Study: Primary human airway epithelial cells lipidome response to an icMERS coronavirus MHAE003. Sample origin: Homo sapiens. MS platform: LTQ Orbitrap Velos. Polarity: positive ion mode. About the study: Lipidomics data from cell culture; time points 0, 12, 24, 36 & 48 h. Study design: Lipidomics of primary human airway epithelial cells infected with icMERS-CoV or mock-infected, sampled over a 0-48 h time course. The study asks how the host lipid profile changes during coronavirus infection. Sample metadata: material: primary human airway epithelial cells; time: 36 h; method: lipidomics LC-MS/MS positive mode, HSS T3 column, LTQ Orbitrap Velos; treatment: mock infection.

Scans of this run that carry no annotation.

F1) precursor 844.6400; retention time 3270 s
659.8058 (100)
826.9950 (62)
786.8777 (49)
759.7528 (42)
184.1768 (27)
659.1218 (24)
246.1236 (22)
196.2249 (18)
827.9116 (14)
784.7191 (13)
732.9427 (13)
758.8051 (13)
785.9626 (13)
826.1215 (12)
649.6960 (10)
657.7269 (10)
810.9901 (9)
783.5038 (8)
561.8136 (7)
812.8379 (7)
660.5920 (7)
631.9952 (7)
702.8163 (6)
809.0115 (6)
585.6396 (6)
591.0080 (6)
609.8036 (6)
770.9303 (6)
603.8431 (6)
724.0875 (6)
757.9286 (5)
589.7543 (5)
632.7599 (5)
579.8066 (5)
577.7151 (4)
741.5280 (4)

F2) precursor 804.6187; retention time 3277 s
184.1042 (100)
619.8174 (43)
745.7366 (34)
605.7447 (29)
786.8717 (17)
746.8529 (15)
246.1551 (14)
247.1669 (9)
787.8024 (7)
397.4622 (7)
745.0800 (6)
772.8792 (5)
663.7140 (5)
786.2367 (5)
618.0570 (4)
621.8017 (4)
504.5240 (4)
662.9496 (3)
591.5618 (3)
769.4071 (3)
549.8630 (3)
677.0612 (2)
503.5013 (2)
509.6149 (2)
557.8635 (2)
770.6641 (2)
521.5969 (2)

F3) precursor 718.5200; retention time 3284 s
184.1370 (100)
576.7095 (86)
577.6997 (28)
185.0983 (21)
575.7008 (10)
477.4871 (3)
185.9979 (3)
700.8093 (3)
659.7338 (3)

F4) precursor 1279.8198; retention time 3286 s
989.0024 (100)
1248.2919 (57)
1096.2128 (27)
826.9344 (25)
536.6349 (24)
1168.1384 (23)
785.0831 (23)
1054.2753 (22)
1080.0995 (22)
835.0270 (20)
1020.7998 (20)
988.2999 (19)
758.9740 (18)
566.7612 (18)
1126.8990 (17)
534.7762 (17)
1100.8767 (16)
1258.2258 (15)
540.7450 (15)
1109.2876 (14)
751.7266 (14)
876.1127 (11)
742.8674 (11)
746.8161 (10)
1051.3153 (10)
1204.9839 (10)
1245.8378 (9)
1023.6008 (9)
985.1527 (9)
1173.8058 (7)
865.9528 (7)
768.9387 (5)
1114.7863 (5)
1261.8726 (5)
1068.6709 (4)
890.6522 (4)

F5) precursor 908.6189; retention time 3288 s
891.1356 (100)
808.1477 (48)
603.8219 (48)
880.1307 (43)
850.0398 (38)
852.0110 (37)
451.7524 (37)
611.6749 (37)
785.5740 (36)
852.9540 (35)
506.6944 (33)
881.0021 (30)
811.2988 (28)
851.0309 (28)
429.4916 (26)
780.9515 (25)
682.8708 (25)
771.8928 (24)
355.2068 (23)
848.8079 (23)
768.0668 (23)
514.7882 (22)
723.2965 (21)
342.6913 (21)
322.3539 (21)
426.0372 (21)
748.7208 (20)
281.2867 (20)
618.7636 (20)
645.8124 (19)
872.8108 (19)
876.9059 (19)
892.0651 (19)
304.3384 (19)
873.7538 (18)
477.7249 (18)

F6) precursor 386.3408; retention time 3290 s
369.4056 (100)
283.3490 (77)
290.3405 (28)
241.2938 (22)
242.2304 (20)
145.1478 (18)
323.3922 (17)
175.1509 (17)
180.1307 (15)
256.7330 (14)
217.2212 (14)
350.7847 (14)
329.2187 (14)
370.2667 (13)
354.2873 (13)
331.3968 (11)
287.2748 (11)
177.2271 (10)

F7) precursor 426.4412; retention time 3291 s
396.4202 (100)
338.3772 (43)
259.2012 (36)
164.0624 (33)
327.3496 (31)
160.9851 (29)

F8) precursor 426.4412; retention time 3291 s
259.3136 (100)
409.4701 (42)
354.4250 (24)
296.2800 (16)
272.2967 (13)
407.7974 (8)
391.4269 (8)
371.4340 (8)
398.6762 (8)
258.2324 (7)
299.3735 (7)
399.3987 (6)
311.2813 (6)
314.7775 (5)
394.4278 (5)
156.1029 (5)
376.2067 (5)
350.8346 (4)
230.1805 (3)
155.1940 (3)
355.2340 (2)
270.2958 (2)

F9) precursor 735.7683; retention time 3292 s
184.0729 (100)
369.3915 (39)
368.3882 (36)
185.0766 (12)
186.0770 (6)

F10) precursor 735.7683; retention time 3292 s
184.1586 (100)
370.2108 (25)
718.9381 (25)
185.2235 (7)
370.8440 (7)
649.6721 (6)
673.7820 (4)
678.8185 (3)
388.1573 (3)
596.1501 (3)
720.0630 (3)
680.5602 (3)
350.4170 (3)
692.8138 (3)
660.7794 (3)
709.0302 (3)
551.7927 (2)
652.8075 (2)
624.7216 (2)
390.4621 (2)
533.0955 (2)

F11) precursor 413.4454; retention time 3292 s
369.3034 (100)
338.6586 (17)
396.6853 (13)
185.1321 (8)
283.3158 (6)
352.7918 (5)
340.7792 (5)
291.3351 (4)
121.1564 (4)
161.1564 (4)
370.2741 (4)
358.7242 (3)
277.3187 (3)
241.2962 (3)
380.7375 (3)

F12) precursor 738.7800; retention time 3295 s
597.4845 (100)
164.0081 (97)
575.5016 (76)
146.9816 (57)
120.9660 (47)
679.4667 (46)
184.0729 (34)
695.4614 (23)
279.2679 (16)
555.4725 (10)
533.4892 (10)
185.0768 (9)
95.0856 (6)
109.1014 (4)
145.9980 (4)
413.2048 (4)
135.1169 (4)
97.1008 (3)
186.0759 (3)
339.2926 (3)
121.1008 (3)
296.9327 (3)
615.4896 (3)
219.2102 (2)
260.7927 (2)

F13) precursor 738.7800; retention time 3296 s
679.6816 (100)
695.6782 (70)
597.6785 (39)
720.8339 (10)
615.7684 (5)
680.7386 (4)
682.6771 (3)
184.1059 (3)
721.8506 (3)
575.7797 (2)
164.1608 (2)
555.8091 (2)
583.6817 (2)

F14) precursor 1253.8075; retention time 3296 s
716.8427 (100)
1236.3013 (46)
1235.5742 (31)
958.1685 (24)
602.6597 (22)
1223.3411 (21)
758.7604 (17)
1207.0808 (17)
385.4196 (17)
513.4175 (17)
1114.0084 (17)
671.8892 (16)
667.5334 (15)
595.6969 (14)
728.6709 (14)
310.2408 (13)
309.3356 (13)
944.0735 (13)
1210.2902 (12)
946.5374 (12)
1180.2557 (12)
872.8182 (11)
743.8199 (10)
938.0377 (10)
1195.4056 (9)
679.6291 (9)
1050.2382 (8)
496.5341 (8)
719.4833 (8)
367.7647 (6)
765.8876 (6)
651.4614 (6)
734.8182 (6)
1141.4062 (6)
666.7932 (5)
852.0908 (5)

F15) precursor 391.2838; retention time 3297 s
279.2487 (100)
149.0441 (81)
261.1888 (20)
167.0683 (17)
109.1471 (7)
237.2860 (5)
139.1713 (4)
153.1973 (2)
183.2043 (2)

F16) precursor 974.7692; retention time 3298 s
495.2652 (100)
551.3283 (56)
439.2032 (34)
607.3904 (10)
368.3881 (9)
383.1392 (3)

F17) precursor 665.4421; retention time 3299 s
609.5931 (100)
608.6143 (89)
647.7817 (76)
646.7068 (54)
607.7839 (21)
648.7351 (18)
581.6254 (16)
580.6207 (14)
459.5214 (12)
553.6499 (9)
630.7462 (8)
605.8226 (7)
552.5916 (7)
342.3613 (7)
591.7274 (5)
631.9280 (5)
563.7950 (5)
633.7733 (4)
524.7322 (4)
635.7736 (4)
620.7855 (4)
629.8227 (4)
343.3968 (4)
403.4774 (4)
577.7330 (4)
544.6849 (3)
555.6399 (3)
604.9606 (3)
564.7371 (3)
619.7766 (3)
535.9257 (3)
567.6999 (3)
595.6724 (3)
623.6009 (3)
610.4659 (3)
583.6104 (2)

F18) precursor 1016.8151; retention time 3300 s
281.3343 (100)
999.2098 (34)
1000.0393 (13)
430.4487 (9)
410.7042 (8)
984.9939 (8)
974.1768 (8)
629.8546 (8)
976.5243 (8)
768.9720 (7)
759.3772 (7)
577.5977 (7)
728.8761 (7)
998.4375 (7)
839.7319 (6)
813.6415 (6)
940.7220 (6)
307.3753 (6)
980.9529 (6)
416.4239 (6)
649.7358 (6)
310.0956 (6)
958.8820 (5)
641.6706 (5)
541.5657 (5)
603.7970 (5)
763.7804 (5)
931.1732 (5)
664.9193 (5)
856.8868 (5)
678.7883 (5)
489.5296 (4)
755.9828 (4)
527.6158 (4)
523.4059 (4)
331.3052 (4)

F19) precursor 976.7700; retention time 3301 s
309.2786 (100)
281.2472 (99)
496.2687 (14)
552.3326 (7)
497.2705 (6)
495.2650 (6)
440.2073 (4)
553.3344 (4)
439.1974 (2)

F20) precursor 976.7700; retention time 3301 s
608.6210 (100)
609.6116 (85)
607.6298 (34)
552.5190 (17)
281.3470 (11)
553.5169 (11)
551.6007 (10)
496.5100 (3)
497.5306 (3)
495.4799 (2)

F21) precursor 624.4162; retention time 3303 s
606.7977 (100)
568.5536 (91)
607.7381 (17)
566.8033 (15)
567.7557 (14)
512.4724 (10)
605.7435 (9)
588.8321 (9)
511.3616 (7)
295.2711 (5)
589.9408 (5)
561.7296 (5)
564.6390 (5)
592.8328 (5)
340.1737 (4)
509.8108 (4)
565.8018 (4)
579.8030 (3)
534.5692 (3)
536.8270 (3)
496.5215 (3)
547.6702 (2)
481.1351 (2)
578.8291 (2)
492.7874 (2)
369.4518 (2)
478.7334 (2)
354.6752 (2)
548.7903 (2)
525.6024 (2)
570.6071 (2)

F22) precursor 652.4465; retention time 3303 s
495.2649 (100)
551.3278 (48)
439.2028 (38)
607.3901 (8)
383.1401 (3)

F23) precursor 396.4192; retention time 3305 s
341.2504 (100)
342.1997 (22)
359.6617 (20)
367.7403 (16)
270.2890 (15)
295.0673 (11)
364.7025 (10)
224.0214 (9)
365.7440 (9)
126.9926 (8)
140.0940 (8)

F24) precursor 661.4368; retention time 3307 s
203.1643 (100)
605.5264 (91)
643.7670 (12)
203.8436 (11)
549.4982 (8)
642.7548 (5)
606.1524 (4)

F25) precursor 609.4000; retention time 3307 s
553.5228 (100)
552.5803 (38)
497.4618 (9)
496.4615 (6)
551.6421 (5)
591.7966 (3)
590.8480 (2)

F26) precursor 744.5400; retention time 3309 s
603.7274 (100)
602.7631 (14)
184.1281 (13)
601.7427 (9)
604.3451 (4)
185.1498 (3)
533.6494 (2)

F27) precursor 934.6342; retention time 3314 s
916.9929 (100)
918.0066 (35)
916.0917 (30)
902.8901 (29)
876.9088 (29)
748.8606 (20)
603.7787 (15)
629.8170 (13)
611.8252 (13)
360.3972 (12)
605.8544 (12)
575.5776 (11)
900.0547 (11)
348.3515 (11)
875.1031 (11)
610.8773 (10)
859.0155 (9)
374.3931 (9)
856.0312 (8)
596.5902 (8)
862.0234 (8)
887.9708 (8)
641.8188 (8)
655.9070 (8)
761.7188 (8)
730.9966 (8)
818.1727 (7)
888.8168 (7)
712.9264 (7)
805.1554 (7)
839.8760 (7)
614.0046 (7)
347.3567 (7)
324.3958 (6)
891.8693 (6)
650.8210 (6)

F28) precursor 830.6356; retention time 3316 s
645.7629 (100)
771.7137 (79)
812.9675 (58)
772.7810 (46)
575.7540 (43)
184.1114 (40)
644.7521 (21)
246.1533 (20)
631.8638 (19)
718.8774 (17)
647.8694 (16)
643.8580 (15)
732.8103 (13)
770.9762 (12)
718.0740 (10)
537.7425 (8)
814.0540 (7)
564.6165 (7)
661.5587 (7)
754.8943 (7)
731.8408 (6)
743.8547 (6)
811.9694 (5)
689.9880 (5)
397.4348 (4)
247.2292 (4)
574.7644 (4)
248.2311 (4)
496.7011 (4)
536.6326 (4)
786.1321 (4)
280.2676 (4)
698.4952 (4)
798.5961 (3)
756.8550 (3)
768.0992 (3)

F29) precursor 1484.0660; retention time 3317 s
601.5180 (100)
184.0732 (52)
1298.8804 (13)
1247.0983 (9)
1298.4650 (9)
1162.8479 (9)
1260.8451 (8)
252.9570 (6)
581.5463 (6)
1473.5040 (6)
1269.1940 (6)
345.9962 (6)
743.5301 (6)
516.4366 (6)
304.1161 (5)
275.8617 (5)
418.0781 (5)
1325.2006 (5)
175.0765 (5)
167.0233 (5)
265.2541 (5)
131.1487 (5)
1079.3873 (5)
240.0015 (5)
237.2310 (5)
680.9633 (5)
641.5503 (5)
269.1468 (4)

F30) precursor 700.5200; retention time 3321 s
365.3855 (100)
364.3853 (83)
366.3929 (49)
682.7282 (41)
681.7182 (30)
336.3624 (26)
335.3669 (16)
337.3655 (15)
391.3906 (12)
390.4185 (12)
392.3936 (7)
559.7745 (4)
683.7648 (2)

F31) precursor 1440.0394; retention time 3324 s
601.7214 (100)
742.7839 (80)
698.6384 (29)
784.8990 (12)
964.9623 (12)
719.9392 (8)
364.3257 (8)
720.9474 (7)
718.8186 (6)
721.9187 (5)
741.8374 (4)
785.9391 (4)
602.7437 (3)
692.7815 (3)
693.7952 (3)
734.9148 (2)
733.8016 (2)

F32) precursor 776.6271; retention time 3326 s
184.0730 (100)
186.0773 (32)
185.0766 (32)
187.0813 (5)
109.1010 (4)
124.9993 (3)
95.0856 (3)
97.1009 (3)
601.4952 (2)
591.5339 (2)

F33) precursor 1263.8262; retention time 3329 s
618.8724 (100)
973.0947 (75)
1151.2040 (54)
785.0387 (39)
781.4546 (33)
561.7654 (32)
975.9243 (21)
631.1849 (20)
796.8696 (20)
363.8122 (17)
778.2997 (16)
302.8933 (15)
1012.1702 (15)
1134.3114 (15)
846.5120 (15)
996.7522 (15)
1083.7654 (14)
734.0413 (14)
1231.0646 (13)
798.9304 (13)
449.5304 (13)
252.2118 (12)
665.7805 (12)
1246.1400 (11)
484.4232 (10)
549.3342 (10)
699.0895 (9)
1049.1930 (9)
1188.6038 (9)
244.2143 (9)
865.5719 (9)
1165.3035 (8)
698.1711 (8)
1162.0787 (8)
677.6704 (8)
835.8190 (8)

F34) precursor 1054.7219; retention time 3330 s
568.7733 (100)
892.8807 (38)
730.6985 (25)
550.7537 (20)
1036.9878 (10)
569.5836 (3)
997.0913 (2)

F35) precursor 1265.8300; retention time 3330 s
1249.2974 (100)
309.3695 (98)
723.8938 (39)
1230.7360 (39)
761.0081 (38)
1234.2299 (36)
1233.2178 (34)
772.8267 (32)
1248.3135 (30)
1028.0270 (29)
1173.8723 (28)
529.6049 (26)
777.0754 (24)
707.8168 (23)
689.8899 (23)
683.9088 (22)
858.3478 (20)
1104.2126 (20)
1060.8182 (20)
499.7262 (20)
941.0568 (18)
987.8154 (17)
783.6931 (16)
808.7262 (15)
619.8271 (15)
663.4929 (14)
869.1270 (14)
931.5281 (13)
241.8325 (13)
433.8174 (12)
827.8832 (11)
912.8105 (11)
1064.0475 (11)
336.6581 (11)
439.7806 (11)
322.0385 (10)

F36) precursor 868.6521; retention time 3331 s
851.0331 (100)
810.9087 (80)
683.7867 (50)
837.0392 (23)
184.1859 (23)
561.7631 (18)
674.8308 (17)
682.9080 (15)
851.9495 (15)
756.8732 (14)
808.6044 (14)
849.9744 (13)
588.7852 (11)
627.6774 (11)
602.7571 (11)
755.7415 (11)
833.9619 (10)
529.5880 (10)
308.3687 (9)
730.9102 (8)
593.7897 (8)
673.9269 (7)
612.8878 (7)
615.8572 (7)
578.7551 (6)
310.2718 (6)
475.7002 (6)
835.6851 (6)
738.8517 (5)
669.6273 (5)
716.7819 (5)
659.9689 (5)
601.6725 (5)
767.7990 (5)
603.8223 (5)
338.4023 (5)

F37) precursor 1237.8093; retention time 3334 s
997.0416 (100)
1220.3497 (88)
943.0027 (59)
774.6392 (54)
1186.4425 (50)
995.8811 (40)
939.7515 (38)
812.9282 (37)
947.1271 (33)
1052.9032 (33)
940.9570 (32)
810.2574 (30)
587.2336 (27)
811.8488 (27)
1180.4948 (26)
609.6747 (25)
1050.0938 (22)
704.5959 (22)
856.1652 (22)
633.6498 (22)
1206.0712 (21)
904.3870 (20)
1219.4996 (19)
528.5200 (19)
830.9117 (19)
1126.4199 (19)
885.9486 (18)
819.9412 (18)
625.7703 (18)
942.0145 (18)
782.7690 (17)
575.7814 (16)
508.0172 (16)
884.6406 (16)
901.7919 (15)
735.1067 (13)

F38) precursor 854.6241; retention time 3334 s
561.6866 (100)
836.8693 (76)
702.7146 (24)
294.2245 (21)
756.7922 (15)
276.2022 (11)
614.5909 (9)
543.7032 (5)
562.3661 (4)
280.2264 (3)
246.1396 (3)
588.8062 (2)
822.8945 (2)
364.4516 (2)

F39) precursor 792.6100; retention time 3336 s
607.8187 (100)
612.8458 (29)
606.8312 (17)
651.7902 (12)
605.8014 (11)
630.8413 (8)
184.1299 (5)
614.8568 (4)
775.0596 (2)

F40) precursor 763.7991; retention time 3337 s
184.0730 (100)
382.4038 (30)
185.0767 (14)
186.0775 (3)
